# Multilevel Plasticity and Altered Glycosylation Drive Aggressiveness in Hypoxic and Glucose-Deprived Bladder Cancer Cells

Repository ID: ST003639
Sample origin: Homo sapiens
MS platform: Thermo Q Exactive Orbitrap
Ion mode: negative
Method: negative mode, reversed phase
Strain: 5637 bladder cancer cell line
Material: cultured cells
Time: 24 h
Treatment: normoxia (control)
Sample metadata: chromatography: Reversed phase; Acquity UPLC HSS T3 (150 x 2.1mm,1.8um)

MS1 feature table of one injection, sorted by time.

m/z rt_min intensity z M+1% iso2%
194.956 6.41 6.0e4 - - -
161.948 6.41 5.5e4 - - -
279.161 6.45 6.4e5 1 17 -
214.872 6.45 6.6e4 - - -
356.925 6.45 6.2e4 - - -
353.871 6.45 5.7e4 - - -
211.134 6.47 4.0e5 - - -
475.199 6.47 1.4e5 - - -
214.897 6.47 1.4e5 - - -
241.218 6.47 7.1e4 - - -
227.202 6.47 7.1e4 - - -
191.924 6.47 5.7e4 - - -
392.935 6.47 5.7e4 - - -
403.832 6.47 5.4e4 - - -
371.870 6.47 5.4e4 - - -
256.839 6.47 5.2e4 - - -
235.171 6.50 2.3e5 - - -
174.968 6.50 2.1e5 - - -
176.961 6.50 1.7e5 - - -
201.150 6.50 1.5e5 - - -
115.076 6.50 1.3e5 - - -
257.998 6.50 1.1e5 - - -
229.181 6.50 7.0e4 - - -
195.139 6.52 4.8e5 - - -
241.145 6.52 1.2e5 - - -
226.966 6.52 1.2e5 - - -
296.884 6.52 7.5e4 - - -
313.080 6.52 7.2e4 - - -
311.877 6.54 8.0e4 - - -
180.862 6.54 5.6e4 - - -
215.881 6.56 6.5e5 - - -
227.166 6.56 1.8e5 - - -
214.865 6.56 8.6e4 - - -
529.291 6.58 1.2e5 - - -
187.852 6.58 1.0e5 - - -
189.871 6.58 9.5e4 - - -
173.957 6.58 5.6e4 - - -
310.016 6.61 6.2e5 - - -
433.013 6.61 5.8e5 - - -
302.058 6.61 4.8e5 - - -
304.072 6.61 4.6e5 - - -
271.105 6.61 4.2e5 - - -
417.041 6.61 4.1e5 - - -
337.035 6.61 4.0e5 - - -
353.037 6.61 3.5e5 - - -
293.026 6.61 3.4e5 - - -
277.053 6.61 3.3e5 - - -
282.997 6.61 2.8e5 - - -
355.070 6.61 2.4e5 - - -
312.013 6.61 2.0e5 - - -
449.175 6.61 2.0e5 - - -
420.990 6.61 1.9e5 - - -
284.994 6.61 1.9e5 - - -
193.877 6.61 1.9e5 - - -
371.042 6.61 1.6e5 - - -
432.016 6.61 1.6e5 - - -
482.996 6.61 1.4e5 - - -
301.059 6.61 1.2e5 - - -
422.984 6.61 1.2e5 - - -
319.048 6.61 1.1e5 - - -
288.095 6.61 9.5e4 - - -
112.991 6.61 5.4e4 - - -
195.855 6.63 4.7e5 - - -
320.045 6.63 4.1e5 - - -
130.983 6.63 3.2e5 - - -
159.886 6.63 2.4e5 - - -
271.192 6.63 1.8e5 - - -
450.003 6.63 1.7e5 - - -
498.968 6.63 1.6e5 - - -
434.030 6.63 1.3e5 - - -
401.063 6.63 1.3e5 - - -
187.869 6.63 1.0e5 - - -
216.885 6.63 6.6e4 - - -
199.170 6.63 5.7e4 - - -
178.865 6.63 5.3e4 - - -
148.942 6.63 5.0e4 - - -
124.885 6.65 8.3e4 - - -
127.880 6.65 7.1e4 - - -
293.177 6.67 2.8e5 - - -
320.903 6.67 7.3e4 - - -
171.020 6.67 6.6e4 - - -
221.082 6.67 6.2e4 - - -
148.967 6.70 2.1e5 - - -
295.156 6.70 1.7e5 - - -
215.165 6.70 1.6e5 - - -
406.950 6.70 6.3e4 - - -
310.903 6.70 6.2e4 - - -
175.968 6.72 5.7e5 - - -
174.964 6.72 1.3e5 - - -
357.827 6.72 7.7e4 - - -
172.958 6.74 5.1e5 - - -
213.150 6.74 1.4e5 - - -
168.875 6.74 9.1e4 - - -
339.840 6.74 8.4e4 - - -
186.873 6.74 7.3e4 - - -
191.862 6.74 5.4e4 - - -
256.839 6.74 5.0e4 - - -
249.150 6.76 2.4e5 - - -
418.896 6.76 8.9e4 - - -
394.975 6.76 8.9e4 - - -
